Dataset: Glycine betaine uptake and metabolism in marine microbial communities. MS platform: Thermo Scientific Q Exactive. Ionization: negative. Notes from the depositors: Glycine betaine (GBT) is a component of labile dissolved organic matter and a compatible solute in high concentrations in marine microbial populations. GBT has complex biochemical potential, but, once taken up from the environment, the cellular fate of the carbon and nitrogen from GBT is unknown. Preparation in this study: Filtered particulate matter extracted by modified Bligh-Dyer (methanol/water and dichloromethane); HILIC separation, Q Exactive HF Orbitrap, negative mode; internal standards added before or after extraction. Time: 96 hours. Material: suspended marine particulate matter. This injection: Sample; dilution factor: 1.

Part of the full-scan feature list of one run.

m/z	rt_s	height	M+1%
560.8763	977	1.1e5	-
61.0358	978	2.8e5	-
61.0094	978	1.7e5	-
256.9109	980	1.7e5	-
61.9985	981	1.8e5	-
60.9745	981	1.4e5	-
136.0506	983	8.8e5	-
66.0085	983	7.9e5	-
122.0348	983	7.0e5	-
171.0668	983	5.8e5	-
95.0239	983	5.1e5	-
124.0505	983	4.5e5	-
186.0780	983	4.5e5	-
108.0191	983	3.6e5	-
125.0345	983	3.4e5	-
152.0456	983	2.6e5	-
72.0079	983	1.8e5	-
146.0350	983	1.8e5	-
178.0615	983	1.7e5	-
134.0714	983	1.4e5	-
139.0502	983	1.4e5	-
165.0773	983	1.3e5	-
101.0232	983	1.0e5	-
135.0553	983	9.7e4	-
131.0353	984	6.8e5	-
189.0776	984	3.5e5	-
144.0557	984	3.2e5	-
172.0621	984	2.7e5	-
137.0346	984	1.9e5	-
92.0494	984	1.8e5	-
61.0047	985	2.2e5	-
60.8696	986	7.5e5	-
88.0028	987	1.0e5	-
61.0360	988	2.8e5	-
265.9102	988	1.5e5	-
133.0509	989	5.7e5	-
173.0826	989	2.6e5	-
146.0714	989	2.6e5	-
216.0886	989	1.9e5	-
135.9441	989	2.0e5	-
87.0188	989	1.9e5	-
280.9057	989	1.7e5	-
141.0005	989	1.0e5	-
61.0269	990	3.1e5	-
222.9146	990	1.1e5	-
166.0535	990	9.0e4	-
213.0729	992	1.7e5	-
129.0547	992	9.4e4	-
60.8696	993	7.2e5	-
80.0105	994	1.6e5	-
304.9204	995	1.3e5	-
253.9027	995	1.2e5	-
121.0396	996	2.2e5	-
187.0617	996	1.4e5	-
173.0462	998	1.4e5	-
338.8963	999	1.0e5	-
101.0345	999	8.9e4	-
144.0557	1000	1.3e5	-
560.8765	1000	1.0e5	-
227.9634	1003	2.4e5	-
160.0509	1004	2.0e5	-
202.0730	1004	1.9e5	-
116.0243	1004	1.8e5	-
190.0730	1004	1.4e5	-
60.9668	1007	9.0e5	-
198.0779	1008	2.0e5	-
137.0347	1008	1.8e5	-
173.0462	1008	1.6e5	-
214.9332	1008	8.8e4	-
61.0173	1009	5.0e5	-
180.9574	1010	3.2e5	-
61.0043	1010	2.4e5	-
172.0622	1010	2.1e5	-
146.0714	1010	1.3e5	-
216.0886	1010	1.3e5	-
117.0182	1010	1.1e5	-
185.0824	1010	1.1e5	-
156.0558	1010	8.0e4	-
61.0165	1011	7.2e5	-
114.9351	1011	2.0e5	-
210.0782	1011	1.2e5	-
145.0510	1012	8.7e5	-
105.0446	1012	6.7e5	-
61.0268	1012	2.8e5	-
93.0082	1012	2.4e5	-
149.0460	1012	1.8e5	-
133.0396	1012	1.6e5	-
198.9557	1013	1.2e5	-
80.0105	1013	1.1e5	-
173.0825	1014	1.5e5	-
248.9225	1014	1.4e5	-
100.0393	1015	1.1e5	-
166.0535	1016	1.1e5	-
214.0802	1017	2.2e5	-
60.8696	1018	6.9e5	-
61.0055	1018	1.5e5	-
60.8697	1020	7.6e5	-
131.0354	1021	6.0e5	-
130.0400	1021	4.4e5	-
118.0400	1021	3.9e5	-
